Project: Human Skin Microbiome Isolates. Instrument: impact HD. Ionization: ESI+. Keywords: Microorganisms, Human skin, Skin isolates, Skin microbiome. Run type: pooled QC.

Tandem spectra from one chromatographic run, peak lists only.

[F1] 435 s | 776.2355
355.060 (100), 299.049 (46), 359.019 (44), 356.061 (35), 371.091 (29), 223.045 (27), 357.059 (26), 284.995 (25), 429.083 (25), 360.020 (15), 300.050 (14), 225.025 (14), 281.037 (13), 341.007 (12), 430.082 (12), 372.093 (9), 167.033 (9), 361.017 (9)

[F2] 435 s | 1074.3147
355.060 (100), 371.093 (50), 429.082 (39), 299.049 (36), 359.019 (36), 356.062 (35), 357.059 (22), 445.113 (19), 372.090 (17), 284.996 (15), 223.046 (15), 430.082 (14), 431.083 (11), 373.086 (11), 360.020 (11), 167.032 (9), 341.007 (9), 300.050 (9)

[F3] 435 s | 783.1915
781.190 (100), 783.189 (43), 357.059 (10), 358.059 (5), 299.048 (4), 194.982 (4), 373.090 (4), 356.062 (3), 359.055 (3), 361.018 (3), 301.045 (3), 223.047 (2), 225.040 (2)

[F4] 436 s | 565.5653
282.265 (100), 310.298 (94), 311.302 (28), 283.268 (22), 299.292 (18), 327.324 (17), 281.281 (17), 309.314 (14), 328.329 (6), 300.295 (5), 565.566 (4), 312.305 (3), 284.275 (2)

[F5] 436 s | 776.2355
355.060 (100), 299.049 (57), 359.018 (38), 223.044 (30), 356.060 (30), 371.092 (27), 284.996 (26), 357.058 (23), 429.083 (16), 300.048 (14), 360.019 (13), 225.025 (13), 281.035 (12), 341.006 (12), 361.017 (10), 430.081 (10), 372.093 (10), 297.070 (9)

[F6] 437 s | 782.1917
782.192 (100), 357.059 (37), 356.062 (26), 355.059 (21), 358.058 (17), 301.047 (15), 300.049 (14), 360.020 (14), 223.044 (13), 359.018 (12), 299.049 (11), 224.044 (11), 361.017 (10), 373.089 (8), 431.081 (8), 285.993 (8), 362.018 (7), 284.996 (7)

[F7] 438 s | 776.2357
355.060 (100), 299.049 (46), 359.019 (39), 356.061 (37), 223.045 (35), 284.995 (28), 371.092 (28), 357.057 (20), 429.082 (20), 225.024 (14), 360.020 (13), 300.051 (12), 341.006 (12), 281.039 (11), 372.094 (11), 167.031 (11), 430.086 (11), 297.069 (10)

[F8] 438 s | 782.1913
782.192 (100), 357.058 (35), 355.060 (31), 358.059 (21), 299.049 (20), 356.060 (20), 301.047 (19), 360.017 (18), 223.043 (15), 361.016 (12), 284.998 (11), 285.996 (10), 372.091 (10), 167.034 (9), 359.021 (9), 286.994 (9), 300.053 (8), 431.082 (8)

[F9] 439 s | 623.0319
540.004 (100), 623.032 (90), 477.985 (37), 558.015 (31), 475.989 (24), 393.962 (23), 455.982 (21), 413.971 (17), 415.965 (15), 331.943 (14), 351.951 (10), 541.007 (9), 289.931 (7), 457.978 (6), 353.946 (5), 395.960 (5), 291.925 (5), 269.921 (5)

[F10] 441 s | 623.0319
540.004 (100), 623.032 (96), 477.986 (40), 558.015 (34), 393.963 (25), 475.989 (22), 455.982 (21), 331.943 (15), 413.970 (15), 415.965 (13), 541.007 (9), 351.949 (8), 457.979 (7), 289.930 (7), 269.921 (5), 287.934 (5), 329.946 (4), 125.962 (4)

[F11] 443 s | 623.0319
540.004 (100), 623.031 (89), 477.984 (41), 558.015 (33), 475.990 (25), 393.963 (23), 455.982 (21), 415.967 (16), 331.943 (14), 413.969 (14), 351.950 (11), 541.006 (9), 457.979 (8), 289.930 (8), 290.913 (6), 269.923 (5), 287.934 (5), 395.959 (5)

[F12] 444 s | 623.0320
540.004 (100), 623.031 (94), 477.986 (38), 558.014 (36), 393.963 (26), 475.989 (24), 455.982 (20), 331.943 (15), 413.971 (14), 415.966 (14), 351.949 (10), 541.008 (10), 289.929 (9), 457.977 (7), 287.934 (5), 329.948 (5), 125.962 (5), 395.959 (5)

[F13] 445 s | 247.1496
124.057 (100), 148.060 (27), 120.050 (13), 154.047 (10), 165.088 (9), 107.028 (8), 125.059 (6), 83.024 (6), 98.026 (3), 103.020 (2)

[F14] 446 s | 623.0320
540.004 (100), 623.032 (98), 477.985 (39), 558.014 (32), 393.963 (24), 475.989 (23), 455.981 (20), 331.943 (15), 413.969 (15), 415.966 (15), 541.006 (10), 351.950 (9), 289.929 (7), 457.978 (5), 291.927 (5), 373.954 (5), 290.914 (5), 287.933 (5)

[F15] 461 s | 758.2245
299.049 (100), 359.018 (47), 239.078 (43), 355.062 (32), 225.025 (30), 415.029 (29), 167.032 (28), 281.038 (25), 301.046 (22), 300.046 (20), 356.060 (18), 149.019 (17), 360.020 (16), 344.966 (16), 429.080 (15), 194.982 (15), 341.004 (14), 417.029 (14)

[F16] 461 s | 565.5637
310.298 (100), 282.265 (76), 311.300 (26), 281.282 (19), 299.292 (17), 309.314 (13), 327.331 (13), 283.268 (12), 565.563 (8), 563.371 (8), 233.104 (5), 284.281 (5), 190.878 (4), 328.324 (4)

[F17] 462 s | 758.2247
299.048 (100), 359.020 (74), 355.058 (52), 300.048 (41), 415.032 (40), 281.038 (40), 429.084 (32), 167.032 (31), 149.018 (29), 239.078 (28), 301.048 (27), 341.009 (27), 503.102 (23), 416.032 (22), 361.019 (18), 225.023 (17), 360.021 (16), 221.066 (15)

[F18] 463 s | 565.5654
310.298 (100), 282.266 (95), 311.302 (33), 299.295 (25), 309.315 (24), 283.268 (18), 284.273 (16), 327.326 (15), 281.283 (13), 328.325 (10), 184.870 (8), 300.296 (7), 312.307 (6), 565.573 (5)

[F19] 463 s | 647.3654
647.363 (100), 645.293 (4), 551.509 (4)

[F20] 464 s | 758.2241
299.048 (100), 359.018 (59), 239.077 (46), 355.061 (36), 167.032 (29), 281.037 (29), 300.048 (26), 415.027 (24), 360.019 (24), 225.024 (24), 429.081 (23), 149.018 (22), 416.031 (17), 341.008 (14), 194.982 (14), 147.039 (14), 503.106 (14), 221.064 (14)

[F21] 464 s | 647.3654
647.364 (100), 551.497 (3)

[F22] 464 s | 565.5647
282.266 (100), 310.301 (81), 311.301 (23), 283.269 (23), 327.324 (21), 281.282 (21), 309.312 (12), 299.297 (9), 563.380 (6), 284.272 (5)

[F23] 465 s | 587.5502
587.548 (100), 558.013 (20), 196.971 (6), 585.430 (5)

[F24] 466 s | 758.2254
299.048 (100), 359.018 (41), 239.077 (32), 300.049 (29), 281.035 (28), 415.029 (27), 355.059 (22), 503.106 (21), 429.084 (20), 225.024 (19), 149.019 (19), 167.033 (18), 344.967 (15), 356.062 (12), 341.006 (12), 301.048 (11), 430.083 (11), 417.029 (11)

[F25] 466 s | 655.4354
460.292 (100), 655.434 (99), 445.264 (38), 461.291 (34), 107.934 (8), 443.291 (7), 417.232 (7), 446.271 (7), 255.117 (6), 537.481 (6), 462.301 (6), 447.276 (6), 653.269 (5), 559.466 (4), 551.321 (4), 478.299 (4), 370.324 (4)

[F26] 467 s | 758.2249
299.048 (100), 359.019 (63), 239.077 (48), 355.059 (37), 281.035 (36), 415.031 (36), 149.018 (29), 300.050 (27), 167.031 (26), 225.024 (24), 503.103 (21), 429.082 (20), 360.018 (20), 301.049 (17), 341.004 (17), 361.018 (17), 221.065 (16), 416.032 (15)

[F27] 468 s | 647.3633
647.364 (100), 645.554 (2)

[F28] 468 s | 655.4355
655.431 (100), 460.293 (92), 445.266 (41), 461.292 (24), 537.481 (18), 446.266 (13), 283.247 (8), 462.290 (8), 398.352 (7), 401.195 (5), 107.935 (5), 538.478 (5), 311.273 (5)

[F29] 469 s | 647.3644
647.365 (100), 608.421 (7), 196.972 (5), 551.505 (3), 645.546 (3)

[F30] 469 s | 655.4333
460.290 (100), 655.434 (82), 445.267 (27), 461.294 (21), 417.233 (8), 478.295 (8), 446.269 (7), 538.490 (6), 653.280 (6), 559.477 (5), 244.122 (5), 297.260 (5), 267.095 (5)
